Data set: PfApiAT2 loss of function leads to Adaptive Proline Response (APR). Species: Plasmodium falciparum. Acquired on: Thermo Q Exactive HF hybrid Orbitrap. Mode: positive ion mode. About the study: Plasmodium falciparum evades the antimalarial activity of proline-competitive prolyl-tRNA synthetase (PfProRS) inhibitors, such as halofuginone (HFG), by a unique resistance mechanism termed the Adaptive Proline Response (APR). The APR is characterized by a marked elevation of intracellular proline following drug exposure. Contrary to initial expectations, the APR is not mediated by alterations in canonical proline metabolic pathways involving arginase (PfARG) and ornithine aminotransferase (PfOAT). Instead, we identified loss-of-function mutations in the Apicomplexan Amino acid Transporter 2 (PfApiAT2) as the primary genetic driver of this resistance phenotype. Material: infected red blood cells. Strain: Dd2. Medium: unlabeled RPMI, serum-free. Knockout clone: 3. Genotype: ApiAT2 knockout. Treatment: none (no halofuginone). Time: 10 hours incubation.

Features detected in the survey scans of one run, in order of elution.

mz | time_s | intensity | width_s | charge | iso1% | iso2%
402.357 | 357 | 1.2e6 | 6 | 1 | 27 | -
217.154 | 357 | 1.2e6 | 6 | - | - | -
187.218 | 357 | 7.6e5 | 1 | - | - | -
579.927 | 357 | 6.8e5 | 4 | - | - | -
288.253 | 357 | 5.0e5 | 5 | - | - | -
86.096 | 357 | 4.5e5 | 5 | - | - | -
114.092 | 357 | 4.3e5 | 57 | - | - | -
190.992 | 357 | 4.2e5 | 27 | - | - | -
317.324 | 357 | 4.1e5 | 3 | - | - | -
372.346 | 357 | 4.0e5 | 5 | - | - | -
774.597 | 357 | 3.5e5 | 2 | - | - | -
594.376 | 357 | 3.0e5 | 3 | - | - | -
217.107 | 357 | 2.8e5 | 18 | - | - | -
182.190 | 357 | 2.7e5 | 11 | - | - | -
112.051 | 358 | 3.2e6 | 2 | - | - | -
558.318 | 358 | 9.8e5 | 3 | 1 | 47 | -
187.218 | 358 | 7.3e5 | 4 | - | - | -
367.237 | 358 | 3.4e5 | 5 | - | - | -
746.568 | 359 | 6.9e5 | 4 | 1 | 48 | -
200.201 | 359 | 4.5e5 | 9 | - | - | -
159.969 | 359 | 5.4e5 | 2 | - | - | -
130.154 | 359 | 4.9e5 | 3 | - | - | -
274.274 | 359 | 4.6e5 | 7 | - | - | -
554.287 | 359 | 4.5e5 | 3 | 1 | 37 | -
615.454 | 359 | 2.0e6 | 4 | 2 | 67 | -
303.140 | 359 | 8.5e5 | 6 | - | - | -
556.303 | 359 | 6.3e5 | 4 | 1 | 38 | -
266.074 | 360 | 2.2e6 | 5 | 1 | 11 | -
244.092 | 360 | 1.7e6 | 5 | - | - | -
259.282 | 360 | 9.2e5 | 12 | - | - | -
509.160 | 360 | 4.9e5 | 4 | 1 | 25 | -
487.178 | 360 | 3.2e5 | 3 | - | - | -
186.213 | 360 | 1.1e6 | 6 | - | - | -
256.299 | 360 | 6.2e5 | 5 | 1 | 27 | -
552.269 | 360 | 2.8e5 | 3 | 1 | 33 | -
350.304 | 360 | 2.6e5 | 6 | - | - | -
530.287 | 361 | 3.1e6 | 3 | 1 | 27 | 6
631.391 | 361 | 1.6e6 | 3 | 2 | 87 | -
444.404 | 361 | 3.4e5 | 3 | - | - | -
218.211 | 361 | 2.8e5 | 8 | - | - | -
186.233 | 361 | 3.9e5 | 25 | - | - | -
141.958 | 362 | 1.5e6 | 5 | 1 | 5 | -
159.969 | 362 | 6.4e5 | 5 | - | - | -
172.956 | 362 | 2.7e5 | 4 | - | - | -
147.076 | 362 | 1.5e6 | 9 | 1 | 7 | -
535.836 | 362 | 6.7e5 | 4 | 2 | 42 | -
508.303 | 362 | 5.0e5 | 3 | - | - | -
111.055 | 362 | 2.9e5 | 4 | - | - | -
298.310 | 363 | 8.6e5 | 16 | - | - | -
727.448 | 363 | 5.2e5 | 2 | 2 | 67 | -
353.222 | 363 | 4.2e5 | 5 | - | - | -
580.360 | 363 | 3.0e5 | 6 | - | - | -
203.139 | 364 | 1.4e6 | 6 | 1 | 10 | -
107.070 | 364 | 3.5e5 | 37 | - | - | -
230.140 | 364 | 2.1e6 | 23 | 1 | 13 | -
601.439 | 364 | 9.9e5 | 4 | 2 | 64 | -
112.051 | 365 | 2.2e6 | 3 | - | - | -
146.980 | 365 | 8.4e5 | 2 | - | - | -
182.985 | 365 | 1.5e6 | 8 | - | - | -
187.218 | 365 | 4.0e5 | 2 | - | - | -
474.415 | 365 | 3.3e5 | 4 | 1 | 43 | -
557.347 | 365 | 1.7e6 | 4 | 1 | 24 | -
146.980 | 366 | 1.6e6 | 1 | - | - | -
439.277 | 366 | 3.5e5 | 4 | 1 | 28 | -
557.849 | 366 | 9.7e5 | 4 | 2 | 41 | -
637.467 | 367 | 1.7e6 | 4 | 2 | 70 | -
477.170 | 367 | 4.3e5 | 4 | - | - | -
187.218 | 367 | 3.9e5 | 4 | 1 | 18 | -
250.079 | 367 | 1.4e6 | 5 | 1 | 9 | -
103.956 | 367 | 7.7e5 | 3 | - | - | -
353.935 | 367 | 4.4e5 | 8 | - | - | -
214.099 | 367 | 2.8e5 | 4 | - | - | -
121.966 | 367 | 9.0e5 | 6 | - | - | -
102.128 | 368 | 1.5e6 | 25 | - | - | -
455.188 | 368 | 1.0e6 | 3 | 1 | 22 | -
653.405 | 368 | 1.0e6 | 4 | 2 | 74 | -
228.098 | 368 | 9.2e5 | 5 | 1 | 13 | -
186.213 | 368 | 8.3e5 | 5 | - | - | -
287.146 | 368 | 2.3e6 | 5 | 1 | 12 | -
250.180 | 368 | 2.8e5 | 6 | - | - | -
123.964 | 368 | 4.8e5 | 6 | - | - | -
83.060 | 369 | 1.1e6 | 8 | - | - | -
103.956 | 369 | 1.0e6 | 2 | - | - | -
105.954 | 369 | 4.7e5 | 4 | - | - | -
214.100 | 369 | 2.9e5 | 3 | - | - | -
102.128 | 369 | 1.6e6 | 1 | - | - | -
187.144 | 369 | 4.6e5 | 5 | - | - | -
518.441 | 369 | 3.6e5 | 5 | 1 | 38 | -
83.060 | 370 | 1.3e6 | 3 | - | - | -
187.218 | 370 | 3.7e5 | 2 | - | - | -
749.461 | 370 | 2.6e5 | 4 | 2 | 74 | -
147.076 | 370 | 1.3e6 | 5 | - | - | -
432.280 | 370 | 7.8e5 | 6 | 1 | 27 | -
437.235 | 371 | 3.8e5 | 4 | - | - | -
131.162 | 371 | 1.7e6 | 4 | - | - | -
102.128 | 371 | 1.7e6 | 2 | - | - | -
214.100 | 371 | 2.8e5 | 3 | - | - | -
369.383 | 372 | 2.0e6 | 4 | 1 | 23 | 3
623.451 | 372 | 9.9e5 | 4 | 2 | 57 | -
186.215 | 372 | 6.9e5 | 7 | - | - | -
